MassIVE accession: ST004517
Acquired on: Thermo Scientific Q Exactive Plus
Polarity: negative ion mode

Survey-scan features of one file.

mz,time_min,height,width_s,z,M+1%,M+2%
311.169,15.25,1.1e5,4,1,17,9
116.929,15.26,7.1e5,5,-,-,-
231.932,15.26,6.0e5,4,-,-,-
116.921,15.26,3.9e5,14,1,7,5
616.516,15.26,3.3e5,4,1,39,10
293.180,15.26,2.4e5,4,1,12,4
101.934,15.26,2.3e5,11,-,-,-
265.148,15.26,1.9e5,4,1,11,5
113.926,15.26,1.7e5,14,-,-,-
128.035,15.26,1.1e5,4,-,-,-
481.158,15.27,2.3e5,3,1,35,15
84.991,15.29,3.1e5,7,-,-,-
83.025,15.30,1.6e5,2,-,-,-
107.036,15.30,1.6e5,2,-,-,-
145.052,15.30,1.5e5,2,-,-,-
146.966,15.30,1.3e5,4,-,-,-
90.010,15.30,1.2e5,2,-,-,-
131.036,15.30,1.1e5,6,-,-,-
124.002,15.32,4.1e5,3,-,-,-
101.981,15.32,2.6e5,3,-,-,-
191.008,15.32,2.0e5,3,-,-,-
381.174,15.35,1.2e5,3,1,25,-
144.924,15.36,1.3e6,3,-,-,-
106.041,15.36,7.0e5,2,-,-,-
183.934,15.39,3.5e5,11,1,2,3
124.002,15.39,3.8e5,3,-,-,-
169.026,15.40,6.4e5,15,-,-,-
191.008,15.40,1.9e5,3,-,-,-
101.981,15.40,1.9e5,3,-,-,-
84.991,15.41,2.3e5,9,-,-,-
381.174,15.43,1.2e5,2,1,27,-
144.923,15.43,1.1e6,3,-,-,-
106.041,15.44,1.2e6,1,1,9,-
145.052,15.45,1.5e5,2,1,9,-
131.036,15.45,1.3e5,2,-,-,-
90.010,15.45,1.3e5,2,-,-,-
90.010,15.48,1.5e5,2,-,-,-
131.036,15.48,1.3e5,2,1,7,-
145.052,15.48,1.2e5,2,-,-,-
124.002,15.48,4.2e5,11,1,4,1
191.008,15.48,2.1e5,10,1,7,1
196.037,15.49,2.1e5,7,1,7,-
337.206,15.50,1.2e5,8,1,17,-
90.010,15.53,2.3e5,2,-,-,-
131.036,15.53,2.1e5,2,-,-,-
145.052,15.53,1.9e5,2,-,-,-
107.036,15.53,1.6e5,3,-,-,-
130.041,15.53,1.1e5,3,-,-,-
116.921,15.55,1.1e5,4,-,-,-
84.991,15.55,1.6e5,3,-,-,-
101.981,15.55,1.1e5,2,-,-,-
89.024,15.59,1.0e5,3,-,-,-
497.364,15.60,1.1e5,4,1,35,7
106.041,15.61,5.6e5,2,-,-,-
115.921,15.63,1.1e6,5,-,-,-
144.924,15.63,5.5e5,8,-,-,-
653.511,15.64,1.5e5,4,1,43,10
100.934,15.65,7.4e5,3,-,-,-
701.537,15.65,1.1e5,6,-,-,-
106.041,15.66,8.6e5,2,1,6,-
90.010,15.66,1.5e5,2,-,-,-
131.036,15.66,1.3e5,2,-,-,-
473.233,15.66,1.0e6,4,1,33,6
169.026,15.72,4.9e5,6,-,-,-
144.924,15.74,4.1e5,2,-,-,-
106.041,15.76,7.8e5,2,-,-,-
144.924,15.77,4.1e5,4,-,-,-
89.024,15.77,1.1e5,11,-,-,-
169.026,15.79,4.1e5,2,-,-,-
84.991,15.79,1.0e5,4,-,-,-
693.579,15.79,1.5e5,11,1,46,13
106.041,15.82,8.0e5,2,1,5,-
577.375,15.82,1.1e5,3,1,34,6
473.234,15.83,8.0e5,8,1,31,6
144.924,15.84,3.8e5,2,-,-,-
639.532,15.84,1.5e5,9,1,37,8
144.923,15.88,7.0e5,3,-,-,-
169.025,15.89,1.1e6,3,1,6,1
99.926,15.89,1.2e5,6,1,4,4
117.019,15.89,1.0e5,4,-,-,-
183.934,15.90,4.7e5,3,1,2,2
124.002,15.90,4.2e5,15,1,3,1
471.218,15.90,2.6e5,3,1,32,-
191.008,15.90,1.9e5,18,1,6,-
142.968,15.90,1.5e5,4,1,4,48
116.921,15.90,1.5e5,22,-,-,-
84.991,15.90,1.5e5,3,-,-,-
106.041,15.95,8.0e5,1,1,13,-
90.010,15.95,1.3e5,1,-,-,-
131.036,15.96,1.4e5,2,1,7,-
145.052,15.96,1.2e5,2,1,10,-
100.934,15.97,4.3e5,4,-,-,-
196.036,16.03,2.0e5,7,1,7,-
84.991,16.04,1.4e5,5,-,-,-
106.041,16.05,9.2e5,2,-,-,-
183.934,16.06,2.5e5,8,-,-,-
473.234,16.06,4.4e5,8,1,34,-
116.929,16.06,1.8e5,8,-,-,-
327.291,16.07,3.4e5,4,1,19,3
231.932,16.07,1.6e5,6,-,-,-
144.924,16.08,1.1e6,6,1,1,3
283.264,16.08,2.8e5,2,1,19,-
116.921,16.08,2.7e5,6,1,6,-
339.200,16.08,2.6e5,4,1,20,6
383.190,16.08,2.5e5,5,1,23,-
101.934,16.08,1.6e5,7,1,6,-
265.148,16.08,1.5e5,4,1,13,5
600.521,16.10,1.8e5,5,1,39,-
99.926,16.10,1.6e5,8,1,7,3
145.924,16.10,1.3e5,6,-,-,-
591.391,16.11,1.2e6,3,1,38,8
169.026,16.14,5.2e5,13,-,-,-
90.010,16.16,1.3e5,2,-,-,-
131.036,16.16,1.2e5,2,-,-,-
639.532,16.16,1.5e5,6,1,46,8
196.037,16.19,2.7e5,6,1,7,1
90.010,16.19,1.2e5,2,-,-,-
84.991,16.20,1.3e5,4,-,-,-
191.008,16.25,1.8e5,10,-,-,-
84.991,16.25,1.4e5,2,-,-,-
89.024,16.25,1.0e5,2,-,-,-
619.422,16.29,1.9e5,4,1,41,10
658.433,16.29,1.2e5,4,1,45,13
90.010,16.30,2.2e5,2,-,-,-
131.036,16.30,1.5e5,2,-,-,-
145.052,16.30,1.2e5,2,-,-,-
116.025,16.30,1.2e5,2,-,-,-
144.923,16.30,4.3e5,9,-,-,-
583.256,16.33,3.0e5,3,1,36,8
485.283,16.33,2.5e5,12,1,33,7
124.002,16.43,4.3e5,6,-,-,-
84.991,16.43,1.5e5,5,1,1,-
106.041,16.46,1.1e6,3,1,6,-
90.010,16.47,1.4e5,5,-,-,-
106.041,16.51,8.0e5,1,-,-,-
639.532,16.52,1.4e5,7,1,38,11
196.036,16.53,2.8e5,6,1,8,-
251.948,16.54,1.1e5,4,-,-,-
169.026,16.54,1.1e6,4,1,7,1
144.923,16.54,5.2e5,9,-,-,-
84.991,16.54,2.3e5,8,1,1,-
145.052,16.56,1.1e5,3,-,-,-
169.026,16.59,6.6e5,2,-,-,-
169.026,16.62,8.1e5,3,-,-,-
183.934,16.62,4.2e5,3,1,2,2
528.264,16.62,1.9e5,3,1,38,10
116.929,16.62,1.7e5,12,-,-,-
99.926,16.62,1.1e5,5,-,-,-
124.002,16.63,5.9e5,26,1,4,-
443.248,16.63,1.5e5,9,1,33,9
142.968,16.63,1.4e5,32,1,6,-
106.041,16.64,1.1e6,3,-,-,-
90.010,16.64,1.1e5,3,-,-,-
106.041,16.71,1.1e6,2,-,-,-
144.924,16.73,5.3e5,5,-,-,-
607.422,16.76,1.4e5,6,1,38,9
90.010,16.80,2.4e5,2,1,3,-
145.052,16.80,1.9e5,2,1,9,-
131.036,16.80,1.8e5,2,1,5,-
107.044,16.80,1.4e5,4,-,-,-
83.025,16.80,1.1e5,3,1,3,-
116.025,16.80,1.1e5,2,-,-,-
130.041,16.80,1.1e5,2,-,-,-
107.036,16.80,1.0e5,2,-,-,-
169.026,16.81,4.6e5,12,-,-,-
84.991,16.81,2.7e5,2,-,-,-
298.006,16.82,2.0e5,20,1,10,2
84.991,16.82,2.7e5,5,-,-,-
90.010,16.82,1.4e5,2,-,-,-
84.009,16.85,1.2e6,3,-,-,-
84.009,16.87,1.2e6,2,-,-,-
106.041,16.87,1.1e6,2,-,-,-
619.421,16.89,5.2e5,5,1,39,8
658.432,16.89,2.7e5,5,1,39,10
116.929,16.89,1.2e5,13,-,-,-
106.041,16.92,1.0e6,2,-,-,-
84.991,16.92,1.6e5,4,-,-,-
144.923,16.93,6.9e5,13,-,-,-
84.009,16.93,1.2e6,4,-,-,-
106.041,16.98,4.8e5,1,-,-,-
169.025,17.00,4.0e5,3,-,-,-
144.923,17.00,6.8e5,8,-,-,-
116.928,17.00,1.3e5,5,-,-,-
106.041,17.01,1.1e6,2,-,-,-
89.024,17.01,1.0e5,6,-,-,-
84.009,17.02,1.2e6,3,-,-,-
84.991,17.03,4.4e5,7,-,-,-
151.997,17.03,1.1e5,7,-,-,-
84.009,17.03,1.2e6,2,-,-,-
100.934,17.04,7.6e5,4,-,-,-
106.041,17.07,4.0e5,2,-,-,-
797.577,17.09,4.7e5,4,1,47,15
758.565,17.09,3.3e5,4,1,47,13
106.041,17.10,5.7e5,2,-,-,-
144.923,17.12,7.6e5,2,-,-,-
355.322,17.12,1.9e5,6,1,23,4
99.926,17.12,1.2e5,26,-,-,-
142.968,17.14,1.4e5,22,-,-,-
84.991,17.16,4.9e5,10,-,-,-
298.006,17.16,2.6e5,20,-,-,-
653.547,17.16,1.6e5,8,1,47,10
173.978,17.16,1.2e5,10,1,6,-
405.004,17.16,1.0e5,9,1,14,-
124.002,17.17,9.4e5,20,1,3,1
106.041,17.17,8.9e5,3,-,-,-
144.923,17.17,7.9e5,5,-,-,-
191.008,17.17,5.1e5,19,1,6,-
151.997,17.17,1.3e5,6,-,-,-
84.009,17.18,1.3e6,3,1,4,-
152.978,17.18,1.4e5,18,1,3,-
99.926,17.19,1.3e5,4,1,6,-
196.036,17.20,2.4e5,7,1,6,-
84.009,17.23,1.3e6,2,-,-,-
84.991,17.23,4.7e5,6,-,-,-
169.026,17.23,3.7e5,14,-,-,-
84.009,17.24,1.2e6,11,-,-,-
151.997,17.24,1.3e5,6,-,-,-
144.923,17.25,7.8e5,3,-,-,-
116.928,17.25,1.6e5,14,-,-,-
144.923,17.27,9.1e5,2,-,-,-
145.052,17.27,2.0e5,2,1,6,-
131.036,17.27,1.6e5,3,1,8,-
99.926,17.27,1.5e5,4,1,5,-
90.010,17.27,1.4e5,2,-,-,-
107.044,17.27,1.4e5,2,-,-,-
83.025,17.27,1.2e5,3,-,-,-
116.025,17.27,1.2e5,2,-,-,-
621.437,17.29,6.1e5,5,1,41,10
660.448,17.29,2.8e5,11,1,42,-
116.928,17.30,1.6e5,3,-,-,-
99.926,17.31,1.4e5,2,-,-,-
142.968,17.32,1.6e5,6,-,-,-
100.934,17.33,1.1e6,30,-,-,-
144.923,17.33,9.3e5,6,-,-,-
106.041,17.35,1.1e6,1,-,-,-
84.991,17.37,5.9e5,3,-,-,-
151.996,17.37,1.7e5,9,-,-,-
106.041,17.38,4.4e5,2,-,-,-
101.981,17.39,1.2e5,3,-,-,-
84.991,17.41,6.8e5,6,-,-,-
106.041,17.41,1.8e5,2,-,-,-
144.923,17.42,6.8e5,4,-,-,-
100.986,17.43,1.1e5,2,-,-,-
106.041,17.45,6.9e5,1,1,5,-
191.007,17.49,9.8e5,40,-,-,-
144.923,17.49,8.0e5,4,-,-,-
653.547,17.50,1.3e6,8,1,42,9
614.536,17.50,4.9e5,5,1,40,9
80.012,17.50,1.5e5,6,1,3,-
84.008,17.50,1.3e5,10,-,-,-
106.041,17.52,4.7e5,1,-,-,-
144.923,17.54,7.3e5,2,-,-,-
151.996,17.54,2.3e5,4,-,-,-
106.041,17.57,6.0e5,2,-,-,-
80.012,17.57,1.3e5,5,-,-,-
144.923,17.58,9.0e5,2,-,-,-
84.991,17.58,9.3e5,14,-,-,-
151.996,17.58,3.0e5,4,-,-,-
84.009,17.59,8.2e5,3,1,3,-
116.928,17.60,1.7e5,7,-,-,-
99.926,17.60,1.4e5,5,-,-,-
106.041,17.61,9.6e5,2,-,-,-
90.010,17.61,1.1e5,4,-,-,-
89.024,17.69,1.3e5,23,-,-,-
100.934,17.70,1.2e6,11,-,-,-
90.010,17.71,1.8e5,5,-,-,-
145.052,17.71,1.5e5,4,1,6,-
131.036,17.71,1.5e5,4,-,-,-
116.025,17.71,1.3e5,2,-,-,-
116.928,17.73,2.2e5,5,-,-,-
84.009,17.74,1.0e6,2,1,4,-
144.923,17.75,1.1e6,10,-,-,-
151.996,17.75,3.4e5,8,-,-,-
152.978,17.75,2.9e5,25,-,-,-
196.036,17.75,1.8e5,16,1,8,-
116.928,17.76,2.2e5,2,-,-,-
106.041,17.77,1.0e6,1,-,-,-
84.009,17.78,1.0e6,6,-,-,-
169.025,17.78,2.9e5,26,1,7,-
99.926,17.78,2.0e5,11,-,-,-
144.923,17.79,1.2e6,3,-,-,-
151.996,17.79,3.5e5,6,-,-,-
106.041,17.80,9.2e5,2,-,-,-
116.928,17.82,2.5e5,9,-,-,-
84.009,17.84,8.7e5,3,-,-,-
369.337,17.85,1.1e5,7,1,28,4
84.991,17.90,8.3e5,2,-,-,-
90.010,17.90,1.1e5,2,-,-,-
116.928,17.95,2.2e5,3,-,-,-
106.041,17.96,8.5e5,3,1,5,-
405.004,17.96,2.3e5,26,-,-,-
212.989,17.96,1.4e5,27,-,-,-
298.006,17.97,4.5e5,28,1,10,2
142.967,17.97,2.0e5,5,-,-,-
145.983,17.97,1.5e5,27,-,-,-
84.991,17.98,1.1e6,4,-,-,-
151.996,17.98,4.8e5,9,-,-,-
326.982,17.98,4.1e5,27,1,8,-
173.978,17.98,3.9e5,26,-,-,-
152.978,17.98,3.8e5,10,-,-,-
219.984,17.98,3.2e5,31,1,6,-
258.995,17.98,2.6e5,27,1,8,-
365.993,17.98,2.6e5,27,1,12,-
433.980,17.98,1.6e5,23,-,-,-
241.966,17.98,1.3e5,24,-,-,-
80.012,17.98,1.1e5,24,-,-,-
191.989,17.98,1.1e5,29,-,-,-
472.991,17.98,1.1e5,24,1,13,-
287.971,18.00,4.6e5,7,1,5,-
394.969,18.00,2.9e5,7,-,-,-
220.966,18.00,1.7e5,17,-,-,-
462.957,18.00,1.5e5,5,-,-,-
116.921,18.01,1.2e6,4,1,5,-
141.924,18.01,7.0e5,2,-,-,-
129.976,18.01,5.3e5,2,-,-,-
135.971,18.01,5.1e5,5,-,-,-
139.944,18.01,4.5e5,3,-,-,-
312.836,18.01,3.8e5,2,-,-,-
93.009,18.01,3.5e5,3,-,-,-
117.919,18.01,3.0e5,4,-,-,-
251.922,18.01,2.2e5,3,-,-,-
125.929,18.01,2.0e5,2,-,-,-
109.934,18.01,1.9e5,3,-,-,-
132.923,18.01,1.8e5,3,-,-,-
184.934,18.01,1.7e5,4,-,-,-
101.981,18.02,1.0e6,4,-,-,-
145.924,18.02,1.0e6,5,1,10,-
197.963,18.02,1.0e6,3,-,-,-
98.939,18.02,8.9e5,4,-,-,-
102.932,18.02,5.2e5,4,-,-,-
168.987,18.02,4.8e5,5,-,-,-
113.926,18.02,4.6e5,6,-,-,-
229.901,18.02,4.4e5,3,-,-,-
142.929,18.02,4.1e5,5,-,-,-
98.949,18.02,3.6e5,4,-,-,-
212.911,18.02,3.4e5,3,-,-,-
265.951,18.02,2.0e5,6,-,-,-
304.961,18.02,1.8e5,3,-,-,-
280.898,18.02,1.8e5,3,-,-,-
372.949,18.02,1.8e5,3,-,-,-
110.976,18.02,1.7e5,3,-,-,-
199.007,18.02,1.5e5,3,-,-,-
248.973,18.02,1.4e5,3,-,-,-
118.005,18.02,1.3e5,2,-,-,-
121.004,18.02,1.2e5,4,-,-,-
124.997,18.02,1.1e5,3,-,-,-
293.179,18.04,8.9e5,3,1,15,-
119.947,18.04,7.9e5,2,-,-,-
311.169,18.04,7.1e5,4,1,22,-
225.013,18.04,6.1e5,2,-,-,-
135.895,18.04,5.5e5,3,-,-,-
479.320,18.04,4.7e5,4,1,26,-
497.294,18.04,3.7e5,4,1,27,-
536.305,18.04,3.2e5,4,1,32,-
201.997,18.04,2.9e5,2,-,-,-
96.960,18.04,2.8e5,40,-,-,-
309.174,18.04,2.5e5,3,-,-,-
337.205,18.04,1.8e5,3,-,-,-
495.279,18.04,1.7e5,4,1,25,-
321.210,18.04,1.4e5,4,-,-,-
550.283,18.04,1.4e5,5,-,-,-
513.290,18.04,1.2e5,4,-,-,-
552.301,18.04,1.1e5,5,-,-,-
353.201,18.04,1.1e5,5,-,-,-
104.954,18.05,1.1e6,3,-,-,-
493.294,18.05,7.5e5,4,1,23,-
794.532,18.05,6.9e5,3,1,44,-
170.944,18.05,5.3e5,4,-,-,-
467.278,18.05,5.2e5,4,1,24,-
141.968,18.05,4.0e5,4,-,-,-
240.929,18.05,3.4e5,2,-,-,-
297.153,18.05,3.3e5,3,-,-,-
345.930,18.05,3.2e5,5,-,-,-
738.508,18.05,2.9e5,4,1,39,-
277.943,18.05,2.7e5,5,-,-,-
163.897,18.05,2.2e5,3,-,-,-
108.007,18.05,2.1e5,5,-,-,-
760.541,18.05,2.1e5,4,1,45,-
491.320,18.05,1.7e5,4,-,-,-
812.543,18.05,1.6e5,4,1,50,-
256.997,18.05,1.6e5,4,-,-,-
172.941,18.05,1.4e5,2,-,-,-
403.262,18.05,1.4e5,3,-,-,-
778.538,18.05,1.4e5,4,1,36,-
762.557,18.05,1.3e5,4,1,43,-
270.943,18.05,1.2e5,21,-,-,-
522.326,18.05,1.2e5,4,-,-,-
433.345,18.05,1.1e5,5,-,-,-
714.507,18.05,1.1e5,4,1,45,-
299.919,18.06,1.3e6,4,1,10,-
238.932,18.06,1.1e6,2,-,-,-
374.906,18.06,1.1e6,2,-,-,-
442.894,18.06,9.3e5,4,-,-,-
367.906,18.06,9.0e5,3,-,-,-
533.292,18.06,8.7e5,3,1,28,10
355.959,18.06,6.9e5,3,-,-,-
187.942,18.06,6.9e5,10,-,-,-
509.290,18.06,4.8e5,5,1,29,-
308.916,18.06,4.7e5,2,-,-,-
423.946,18.06,4.4e5,3,-,-,-
